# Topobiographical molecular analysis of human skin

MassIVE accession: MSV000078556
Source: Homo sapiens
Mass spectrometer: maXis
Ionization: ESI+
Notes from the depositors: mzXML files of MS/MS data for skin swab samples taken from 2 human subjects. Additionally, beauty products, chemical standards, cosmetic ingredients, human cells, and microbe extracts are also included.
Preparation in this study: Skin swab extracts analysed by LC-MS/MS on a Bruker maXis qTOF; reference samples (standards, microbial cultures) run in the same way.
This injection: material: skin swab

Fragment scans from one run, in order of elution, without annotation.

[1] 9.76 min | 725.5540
115.1117		18
117.0917		9
173.1525		25
174.1579		10
175.1289		14
231.1920		14
269.7196		10
285.8990		8
301.2231		10
301.7236		12
313.2311		8
329.2147		8
365.7970		10
370.9369		9
494.3279		8
686.0771		10
705.4943		14
706.7043		20
714.5298		10
715.8579		12
721.5135		18
721.8696		27
722.1925		14
722.3119		9
722.5479		100
723.0530		90
723.5558		71
723.8561		25

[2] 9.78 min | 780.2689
101.0957		10
115.0745		12
115.1104		15
117.0905		17
157.1196		15
173.1524		13
231.1887		17
233.1710		24
250.2043		11
269.7194		11
272.1967		9
285.7878		10
289.2313		15
298.7435		10
349.2519		14
381.2850		10
582.4136		10
772.2643		9
772.5720		11
774.2379		15
776.7017		12
777.9164		33
778.2589		100
778.5933		60

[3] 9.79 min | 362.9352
105.0344		90
107.9652		67
158.9641		32
163.0753		100
164.0784		55
166.0859		29
192.9500		30
226.9526		70
265.1384		28
343.1497		33
344.1518		28
347.2091		29
348.3271		29
361.1861		36

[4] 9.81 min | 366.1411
243.0963		11
366.1365		100

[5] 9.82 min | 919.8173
111.1094		27
162.1359		26
176.1445		26
236.9626		57
243.9452		32
288.0040		26
302.7088		26
321.9335		53
370.9677		34
407.3021		29
413.9394		32
443.8456		26
453.9544		28
556.3990		31
563.9689		34
565.9669		81
566.9631		43
601.5170		65
602.5206		53
603.5468		55
604.5334		49
605.5456		26
657.9712		41
677.9750		100
789.9839		99
791.0079		55
915.8262		26
917.7691		31

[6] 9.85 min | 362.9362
105.0320		17
106.0382		22
107.9672		19
129.9873		18
158.9628		69
163.0739		100
163.0927		17
164.0758		39
226.9526		65
234.9282		17
243.0977		34
286.2785		17
294.9309		20
303.1511		19
361.1948		18

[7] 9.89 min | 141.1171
84.1184		2
98.0709		7
112.0864		39
113.0863		2
114.0944		2
115.9601		2
141.1134		100
